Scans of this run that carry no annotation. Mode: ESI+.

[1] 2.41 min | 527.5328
133.1771:396 154.9342:253 184.0707:182 202.0857:305 206.0150:234 213.1011:292 231.0961:208 232.9889:195 235.0955:292 241.0362:240 246.8893:214 259.1029:195 313.8609:260 315.0797:272 345.0019:182 351.1739:214 363.0043:221 364.2087:318 370.1678:208 386.8794:285 402.2148:999 402.8835:298 403.2247:253 418.3321:188 424.1341:260 441.2542:240 452.2284:422 460.8728:266 467.2585:383 470.2439:195 471.2557:227 482.2646:318 486.2375:415 504.9575:389 509.2522:221 514.9614:253

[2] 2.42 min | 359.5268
86.0579:157 120.0798:999 121.0808:254 124.0830:81 127.0864:92 139.1000:90 140.0811:122 170.1122:157 175.1191:450 185.0966:142 194.1308:90 199.0245:102 210.1233:501 211.1289:102 212.1317:96 217.1342:206 254.1615:332 256.1438:83 263.1464:134 281.1419:122 307.1563:130 315.1648:96 322.1894:279 323.1952:173 329.6687:283 330.1803:305 353.8532:195 354.1893:159 355.1880:114

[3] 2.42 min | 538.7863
115.0842:69 165.0640:49 168.0977:58 175.1135:60 202.8796:71 228.1232:47 235.0046:56 239.2429:49 305.9881:54 325.1078:75 336.1588:88 337.9087:54 400.0590:58 402.2134:99 403.6817:77 404.9742:69 420.0290:86 425.2363:152 427.0611:62 450.2025:79 457.2328:81 458.0413:60 480.7632:73 507.3097:49 509.7520:84 511.2390:75 515.7781:56 522.0142:92 530.6324:103 530.7798:92 532.1560:77 534.7364:54 536.3013:77 536.6302:111 537.2587:71 538.7826:999

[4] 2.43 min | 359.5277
87.0616:90 120.0822:999 121.0824:177 140.1146:90 142.0462:85 158.0949:109 169.1087:79 173.0804:79 175.1181:354 189.1013:92 199.0272:92 210.1252:491 215.1435:171 217.1343:135 218.1411:81 235.1065:87 245.1310:81 254.1615:188 268.1322:109 272.1536:303 274.3140:94 277.1478:100 305.1647:124 307.1646:81 320.6624:102 322.1912:252 323.1853:102 325.9930:90 329.6667:243 332.1861:83 352.7712:96 353.8458:188

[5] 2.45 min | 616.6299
102.0576:225 129.1097:206 130.0633:262 141.0655:219 187.0707:662 192.0564:212 232.9834:250 290.9316:237 293.0176:256 313.0830:212 313.9571:200 314.9982:262 327.9713:237 350.9394:200 376.1901:200 381.1955:231 405.1398:219 413.9742:406 419.0108:256 427.0966:206 442.9958:200 455.9851:518 456.9111:219 465.1875:225 478.2624:518 478.7584:462 534.8040:387 540.0048:506 554.6144:293 557.0002:237 605.7817:225 608.8384:487 610.9518:543 611.2751:287 613.7926:293 616.6281:999

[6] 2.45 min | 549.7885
110.0405:21 110.0709:316 111.0714:38 131.0809:23 138.0686:70 159.0918:57 165.0777:95 175.1181:78 179.0929:37 195.0871:25 203.0599:21 216.1066:22 217.0868:23 225.1033:27 251.1281:79 252.1016:26 270.1206:23 271.1766:38 279.1237:27 289.2083:25 296.1523:246 297.1576:52 299.1038:29 314.2094:21 324.1455:225 325.1489:35 360.1952:21 369.1166:28 401.2823:39 403.1371:23 435.1742:21 517.5917:28 527.3156:22 534.2308:28 540.7850:42 549.7889:999

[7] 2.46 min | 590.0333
84.0411:170 87.0528:174 120.0802:319 169.0607:219 185.0542:180 202.0821:187 214.1165:328 231.0954:200 240.1347:809 268.1305:270 337.1528:425 354.1798:333 382.1714:450 496.6012:186 496.9325:181 497.2022:276 523.0070:241 523.2529:514 523.5057:245 523.7503:202 533.9467:213 539.6158:215 539.9582:259 568.8150:187 576.6214:265 578.2964:261 581.2720:423 581.5243:267 582.6238:234 582.9695:270 585.2861:204 585.5254:931 585.7744:999 586.0361:412 586.2756:411 590.0342:752

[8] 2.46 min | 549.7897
86.0967:15 110.0714:162 111.0710:25 116.0731:13 138.0649:21 158.0977:16 159.0934:97 160.0923:15 165.0774:23 170.0950:13 175.1180:67 176.1199:22 199.0700:17 246.1079:15 251.1306:14 271.1740:21 283.1502:14 296.1512:72 298.1447:12 306.1188:20 312.1447:16 324.1443:86 324.2076:11 325.1426:29 326.1539:17 368.1469:12 384.2590:12 407.6606:13 454.2477:14 459.2458:12 460.2612:15 481.7537:13 494.3268:14 498.2972:12 541.2855:39 549.7870:999

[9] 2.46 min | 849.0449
214.1230:40 240.1352:60 268.1320:35 497.1949:59 509.2680:31 573.3701:30 735.8727:34 736.3719:32 744.3919:80 744.9030:60 745.4015:32 746.4094:32 775.0228:61 780.3719:52 780.7022:116 781.3660:46 786.0391:631 786.3702:999 786.7077:529 787.0422:282 787.3773:125 787.7088:82 808.8986:40 810.4200:39 811.3483:30

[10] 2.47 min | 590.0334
120.0811:903 129.1028:407 169.0602:508 177.1034:313 230.0815:219 240.1398:821 244.0915:229 268.1300:436 337.1514:282 354.1768:238 382.1743:390 383.1721:234 409.1367:226 472.2773:229 496.5956:400 497.1955:219 504.7689:217 523.0099:313 533.6078:361 540.2870:359 547.7650:320 568.8080:409 576.9595:453 581.2743:366 581.7735:327 582.0219:253 582.9603:383 585.5283:999 585.7749:960 586.0293:770 586.2769:330 586.7839:229 590.0327:457

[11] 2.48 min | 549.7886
110.0537:24 110.0713:58 111.0711:31 113.0571:29 156.1148:59 159.0950:59 165.0674:26 171.0645:38 175.1197:137 195.0877:25 232.9915:38 251.1090:26 252.1268:35 262.9964:32 268.1374:24 271.0269:59 279.1216:22 279.1465:47 281.0088:22 288.1319:29 296.1510:104 306.1228:44 324.1463:129 331.1978:23 333.2486:28 345.2386:29 423.3255:23 438.1765:23 442.2948:23 453.1979:32 505.4338:41 506.0338:46 528.6425:29 532.1469:23 533.2581:23 549.7874:999

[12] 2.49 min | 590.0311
87.0550:206 120.0792:260 147.1130:287 177.1007:221 183.1472:170 185.0573:188 205.0967:176 230.0795:176 240.1368:999 244.0900:209 327.0968:218 354.1799:180 382.1770:473 383.1519:180 496.9361:395 523.5037:380 533.5974:284 534.2676:194 539.6075:398 539.7562:168 539.9509:317 540.2735:239 568.8092:263 576.6208:341 576.9541:174 581.2703:218 582.0178:230 585.5232:365 585.7790:550 586.0529:293 586.2790:227 590.0367:314

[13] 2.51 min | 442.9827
131.1165:79 147.1086:109 148.0584:91 172.0688:118 187.1129:76 201.1310:47 230.0109:148 232.9412:42 232.9864:999 233.9894:316 262.9767:74 266.1391:42 267.0685:59 273.1133:101 303.1001:69 315.1393:54 329.0752:64 339.0749:59 378.8283:123 393.0218:67 397.1653:52 399.0789:91 418.9478:49 425.0489:74 426.2748:84

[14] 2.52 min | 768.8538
159.0740:103 165.0541:114 175.1213:113 182.0790:351 202.0831:114 203.0681:87 213.0949:65 239.1000:172 260.1037:105 283.1052:85 316.1083:64 353.1470:118 382.1769:140 440.1799:103 446.1508:68 509.6072:85 574.3110:107 578.3629:74 632.2069:68 645.3343:531 646.3303:62 676.3181:99 694.1653:74 703.9305:74 707.0925:65 707.3585:68 719.3729:62 737.0633:98 737.1795:118 737.3566:78 739.7098:69 750.9840:90 754.5809:183 758.4127:81 759.4101:76 768.8486:999

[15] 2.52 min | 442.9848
116.0672:51 143.0927:70 153.0354:51 156.0995:111 177.0581:55 186.1101:51 201.1231:410 202.1288:136 216.1395:56 226.9553:49 228.8776:49 229.1172:402 232.9876:999 234.1299:92 241.1204:81 242.1324:67 262.9897:62 269.0972:129 269.1304:104 276.1696:58 298.9627:63 300.9923:97 312.9956:60 328.1553:62 328.1854:120 330.1880:58 360.9367:56 361.1871:55 389.1956:49 391.1988:123 399.1590:56 409.2300:58 416.1967:58 434.1978:51 441.0603:60 442.9833:122

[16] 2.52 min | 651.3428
121.0720:87 136.0752:124 169.0554:121 173.1413:118 182.0828:127 232.9841:999 259.1094:84 346.1430:121 377.2563:78 413.1049:109 440.1814:87 442.9907:84 448.9829:102 462.9928:96 464.2193:115 467.2239:93 470.2406:105 473.1573:109 509.2975:87 514.8922:81 538.2542:161 554.3092:90 572.3126:105 591.3611:127 596.2794:90 597.2900:81 603.5158:102 612.9146:133 619.2668:90 622.0250:90 629.3164:96 649.0506:133 649.3580:279

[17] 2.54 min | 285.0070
124.0353:97 137.9124:55 144.0782:80 163.0039:107 182.0206:55 187.0645:117 196.9633:100 199.0623:62 207.1089:77 211.0649:55 211.9902:90 212.9807:102 214.9964:70 215.0626:80 218.0366:57 223.9732:105 224.0304:80 224.9677:40 225.9699:571 226.9659:52 233.0677:67 236.9926:60 239.1754:97 241.0930:92 244.9761:150 246.0219:85 265.1435:85 265.8737:50 266.8835:47 267.0010:130 267.9798:999 268.9813:95 270.9861:70 280.9937:40 282.0040:102 283.0098:77

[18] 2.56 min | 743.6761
169.0616:27 230.0777:22 240.1356:67 268.1292:25 337.1518:20 338.1531:18 344.1784:35 382.1726:43 497.1946:59 498.1974:33 504.7657:25 566.2216:23 578.2964:24 578.8005:17 648.3027:19 648.6241:31 652.3351:16 654.6343:36 680.3458:111 680.8528:60 681.3508:22 726.6528:16 731.6536:19 737.3444:36 737.6638:39 737.9980:79 738.3312:19 738.6685:32 740.2816:27 743.6734:999

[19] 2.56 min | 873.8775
214.1172:105 230.0819:92 268.1378:89 270.1052:97 299.0993:84 310.0642:125 316.1202:84 350.9330:102 352.1609:97 368.1455:87 382.1675:92 416.9166:89 428.1483:84 440.2346:92 527.2667:485 528.2722:100 539.1982:87 549.1708:100 588.8840:89 600.2518:84 611.2455:89 617.7931:110 643.9801:89 655.9973:87 659.1225:120 674.3469:176 743.3445:161 755.9907:87 765.4291:105 780.3499:110 827.8148:115 828.6166:115 862.9348:95 866.3721:105 869.3160:143 873.8724:999

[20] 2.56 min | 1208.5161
120.9844:57 468.0013:43 528.1950:53 657.1707:54 755.3368:60 771.8112:44 793.4391:42 836.8602:43 860.9561:40 926.9189:40 956.9543:40 1010.8207:61 1032.6287:44 1032.7864:46 1074.5365:57 1094.8259:49 1099.8715:49 1100.1925:71 1102.7900:54 1114.5072:720 1114.8416:50 1114.9170:49 1115.0098:999 1115.5110:562 1115.8241:54 1116.0032:320 1116.1039:55 1116.5178:123 1116.8164:60 1119.8342:68 1140.6117:61 1148.9265:55 1164.2534:47 1202.5443:53 1205.9814:44 1206.4862:46

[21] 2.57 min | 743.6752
214.1173:55 230.0787:58 232.9852:36 240.1351:114 268.1295:34 309.1659:33 337.1531:36 344.1852:51 354.1764:33 480.1770:53 497.2012:73 504.7676:49 505.2719:43 578.3014:74 595.2056:37 648.6158:37 648.9573:44 651.8274:38 654.6277:38 654.9739:45 680.3503:74 680.8546:97 681.3477:55 695.3742:41 732.3188:40 732.6625:41 736.3658:52 737.3367:49 737.6645:140 737.9981:108 738.6694:38 740.2844:46 743.6763:999

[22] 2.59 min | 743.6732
154.0305:116 195.0772:106 203.0643:96 226.0816:96 232.9879:116 233.9854:94 288.1473:111 382.1624:101 383.1545:176 402.2021:96 417.6939:106 461.7563:91 478.1957:106 487.7614:99 497.2062:141 508.5936:114 511.1724:91 574.7936:96 648.6232:91 652.3658:178 652.7511:91 654.6487:213 654.9648:195 680.3436:134 680.8749:158 694.5684:131 704.6958:138 708.8448:116 731.9754:101 735.8716:96 737.9995:218 738.3155:94 740.3743:119 740.8951:96 743.6750:999

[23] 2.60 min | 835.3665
80.9480:60 82.9440:69 187.1480:62 198.1228:71 209.0870:60 217.0851:62 226.1591:71 232.9879:73 353.1375:92 375.1736:658 376.1621:60 388.1315:88 421.1465:67 429.1458:86 430.0154:64 432.9572:60 442.9706:60 449.7891:77 452.1633:80 461.1554:95 463.0886:73 491.2602:64 558.1740:69 558.2815:131 569.7980:73 609.1639:86 644.0198:114 666.0013:62 685.7452:64 688.9526:69 707.9361:80 712.8436:77 724.0309:77 756.6553:75 776.9151:73 835.3683:999

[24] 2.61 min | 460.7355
120.0807:67 157.0999:59 171.0760:50 185.0808:59 205.0765:65 205.0996:61 209.0927:53 214.1185:61 250.9981:56 263.1408:999 264.1424:111 265.1427:50 272.1611:56 277.1311:49 279.1173:58 289.0325:49 328.1908:62 329.6723:55 330.1744:135 339.6743:55 350.1710:53 355.1875:96 364.2057:49 364.9524:52 378.6898:49 389.0943:50 415.8447:69 424.2260:96 425.2346:79 432.2337:49 432.2823:49 442.1888:49 451.7244:49 458.2477:49 460.7309:116

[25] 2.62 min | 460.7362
120.0817:168 126.0596:73 127.1131:67 149.0629:46 153.0981:56 157.0957:52 157.1138:52 180.8912:46 185.0726:96 185.1264:46 195.1109:73 203.1063:49 212.9736:47 250.0370:75 254.1643:85 263.1408:999 264.1455:171 302.1204:65 306.6689:61 330.1721:139 350.1705:184 355.7026:53 369.1893:131 372.0298:58 378.1996:245 424.2312:123 432.9158:49 434.9104:49 451.7307:244 460.7359:180

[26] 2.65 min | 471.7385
86.0955:999 132.1017:651 159.0902:56 182.0856:30 201.1261:45 214.0583:37 245.1905:76 246.1891:47 270.1220:34 279.1422:41 296.1480:203 306.1164:43 324.1430:200 325.1513:69 332.2106:44 338.1140:37 341.1400:31 349.6561:78 350.1449:34 361.1013:31 383.6837:30 392.2062:45 397.1818:48 397.6950:43 406.1823:42 407.1574:42 435.1777:64 453.1876:58 454.1860:30

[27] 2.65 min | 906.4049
198.1246:50 215.1394:49 217.0830:71 219.0798:53 226.1196:231 234.1122:43 260.1049:75 261.0915:94 262.0908:49 278.1125:118 289.1428:43 358.1407:153 373.2689:44 375.1680:932 376.1761:368 377.1741:116 383.1898:90 401.1937:72 435.2517:44 456.2465:163 462.2447:83 486.2371:70 506.2050:80 518.9937:49 532.2513:130 533.2560:83 583.0126:45 583.2730:64 620.2682:57 722.2935:56 745.9966:46 759.3626:44 809.9067:59 838.1662:47 904.4677:284 906.4071:999

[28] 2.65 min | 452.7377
120.0803:96 150.0594:169 158.1333:63 159.0655:45 185.1294:103 195.1114:50 195.1384:50 206.2375:46 216.1197:53 226.1154:124 237.1356:69 239.0894:323 254.1598:45 260.1032:49 263.1395:999 264.1436:61 299.1594:50 312.6646:107 314.1746:58 315.0984:59 322.6730:57 330.1711:57 355.2015:50 363.2212:50 370.1941:86 370.6964:46 371.1765:69 375.1657:85 397.1104:49 415.1469:49 430.2449:57 440.2487:58 441.0990:67 443.7303:89 444.2317:99 452.7366:220

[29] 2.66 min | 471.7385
86.0957:999 87.0986:49 110.0705:53 130.0647:41 132.1033:592 133.1046:39 159.0892:72 195.0900:57 199.0636:31 201.1221:30 245.1859:124 279.1220:37 296.1520:63 306.1240:51 324.1452:178 325.1513:44 341.1443:57 341.6526:40 349.6507:68 350.1482:39 383.1812:31 397.1861:220 406.1904:105 435.1776:36 453.1857:83 456.7024:36

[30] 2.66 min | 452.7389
121.0830:40 150.0571:75 151.1256:51 182.0146:41 184.1303:40 215.0826:40 237.1343:100 239.0886:167 254.1646:67 262.2407:54 263.0948:47 263.1408:999 264.1407:133 279.0801:58 299.1620:41 313.1677:53 319.1850:44 322.1703:165 323.1796:44 324.1907:46 348.1637:44 349.1793:42 350.1773:59 355.1865:60 356.1976:97 361.1942:83 365.1943:45 370.2030:146 375.1642:82 408.1769:46 408.2356:128 424.9721:41 426.2690:47 430.2403:52 437.0963:59 443.7383:149

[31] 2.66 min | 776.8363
120.0766:125 175.1185:115 214.1190:146 235.1052:146 240.1419:118 246.1555:369 268.1350:123 280.0924:118 304.0772:118 333.1863:999 337.1520:167 382.1637:201 402.3485:136 479.2130:112 480.1802:146 480.2567:688 497.1984:442 498.2080:194 549.1954:251 611.2260:112 612.2396:133 627.3304:162 628.3333:118 643.2742:196 684.3477:580 685.3606:207 686.3553:125 706.9515:110 740.2836:421 751.3279:131 759.2988:112 767.8477:136 768.3318:251 768.8210:201 769.3291:306 776.8401:544

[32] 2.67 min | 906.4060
115.0925:84 226.1239:80 242.1545:63 282.1800:61 324.1948:71 357.1604:61 375.1698:856 376.1782:165 377.1693:80 401.2076:191 439.2273:65 439.2741:65 449.0817:72 485.1344:76 489.2193:78 506.2120:147 514.2399:69 532.2480:98 599.9653:65 630.0458:93 644.8564:84 651.9353:69 654.1394:61 717.8981:65 738.0781:65 757.3323:100 801.9799:65 810.3464:63 810.8828:63 826.0509:61 858.9366:69 859.1259:72 887.4300:69 898.1678:69 904.4719:592 906.4092:999

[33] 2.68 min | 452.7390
120.0817:140 157.0943:52 166.0886:61 173.0816:44 175.1449:73 187.1473:68 194.1300:73 209.1637:119 210.1460:61 226.1957:51 251.0685:70 263.1403:999 298.1355:45 302.1349:52 307.6795:68 321.6767:94 322.1845:54 350.1766:68 353.1451:51 357.9930:56 359.7242:63 361.1899:47 370.0750:51 375.2160:52 377.0364:45 393.1299:51 399.2081:44 403.7114:61 431.2104:65 433.9514:61 435.3405:185 443.7299:59 444.2296:70 444.7396:44 450.2434:52 452.7363:77

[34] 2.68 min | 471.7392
86.0955:999 132.0915:217 143.0939:400 177.0880:184 195.0879:141 226.9684:189 245.1988:240 246.1887:174 264.0718:174 269.0886:122 270.1158:127 279.0428:155 279.0801:203 293.1749:122 295.0529:141 296.1567:132 306.1305:184 322.1698:203 324.1505:377 338.1394:132 349.6533:160 354.2507:174 380.1067:151 390.0583:132 392.7027:151 397.1926:179 403.1552:259 408.2279:155 422.9577:160 435.3340:273 446.7341:155 453.3496:509 454.3309:226 456.7176:189 457.2131:141 457.7091:184

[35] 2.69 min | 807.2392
80.9454:48 233.0483:659 239.0634:82 251.0635:347 252.0566:77 269.0661:48 274.0435:51 277.0411:224 278.0417:53 295.0515:80 301.0613:179 313.0188:59 313.0623:123 328.0245:51 331.0130:64 416.2296:58 428.0392:70 450.0296:70 453.1129:54 471.1346:441 489.1406:56 515.1218:889 516.1358:254 517.1302:125 533.1349:925 534.1312:355 535.1051:58 550.1738:62 551.1428:999 552.1514:96 553.1524:93 588.0848:82 617.0692:53 729.0219:61 732.4571:54 754.1713:53

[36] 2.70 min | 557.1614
102.0886:36 220.8783:32 239.0686:94 239.0951:66 241.0949:37 257.0746:40 279.0954:42 283.0574:197 301.0675:999 302.0757:139 314.0230:38 369.1017:41 379.2062:38 383.0853:46 404.0445:42 437.2263:33 487.2371:40 519.1244:30 537.1063:46 537.3055:39

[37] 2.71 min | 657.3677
86.0606:24 127.0857:31 138.0585:31 154.0009:19 183.0830:29 210.1154:21 211.0757:23 217.1355:23 218.1200:35 225.0786:30 239.0906:24 316.1648:29 317.9522:24 338.9247:32 380.9889:28 400.9821:19 401.1179:81 410.0128:38 443.0026:32 476.0862:25 479.0866:34 488.5671:32 498.9636:27 508.2057:33 555.0334:22 563.9094:20 592.3403:35 595.1649:20 614.2294:23 617.0956:34 623.1048:23 630.0715:31 637.3239:31 637.4141:30 654.3468:25 657.3700:999

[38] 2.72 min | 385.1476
105.0347:59 149.0193:95 191.1434:74 198.9978:77 203.0564:74 209.0784:72 209.1163:999 210.1183:228 221.0747:105 240.2727:44 257.0823:128 263.0240:69 265.0811:87 269.1927:51 274.9089:77 285.1248:87 295.0440:123 311.2075:67 314.2765:59 321.8221:90 323.0176:92 326.1107:90 328.1467:105 332.0965:77 341.0154:72 361.0444:115 365.1088:133 366.0362:44 367.1759:67 367.4164:69 373.0525:61 380.9633:51 383.1322:100 385.1469:392

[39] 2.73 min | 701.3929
148.0031:44 231.0894:41 244.1311:42 259.1375:27 263.1233:33 316.1377:32 328.1834:36 383.0822:24 390.9691:28 421.0397:20 428.3087:34 464.0010:31 465.0450:26 487.0696:21 498.1042:25 498.9778:28 505.0493:41 514.9066:25 520.0159:39 520.9927:36 538.9387:25 542.7083:23 598.6991:38 602.4963:35 619.0006:37 624.2170:34 642.8793:22 643.8315:26 644.0112:383 645.0035:100 646.0455:38 647.9319:28 674.2867:26 681.3863:41 684.0685:27 701.3932:999

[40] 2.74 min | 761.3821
82.9448:42 86.0948:41 185.0571:48 230.1168:55 241.1332:53 267.0966:60 269.1238:173 270.1066:83 332.0967:40 337.1462:63 384.1494:50 388.1966:74 416.2324:42 418.1844:45 434.2046:999 435.2077:341 436.2210:64 473.0829:50 475.0773:41 476.0792:41 491.8376:48 533.2831:45 551.2779:41 565.1124:53 568.2449:46 579.2702:74 603.9367:56 611.2618:42 615.8179:49 633.1848:48 666.5876:45 677.0009:53 701.5005:61 754.4080:49 756.0012:56 761.3812:85

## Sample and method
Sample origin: Homo sapiens
MS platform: maXis
Preparation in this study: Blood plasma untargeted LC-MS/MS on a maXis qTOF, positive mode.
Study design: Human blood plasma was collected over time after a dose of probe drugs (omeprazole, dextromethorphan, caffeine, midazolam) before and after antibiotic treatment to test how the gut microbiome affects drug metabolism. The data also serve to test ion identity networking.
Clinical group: before antibiotics
Time: 480 min after dosing
Material: blood plasma
Treatment: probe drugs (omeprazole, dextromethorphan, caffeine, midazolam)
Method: LC-MS/MS positive mode maXis
Study: INN - Drug Metabolism Blood
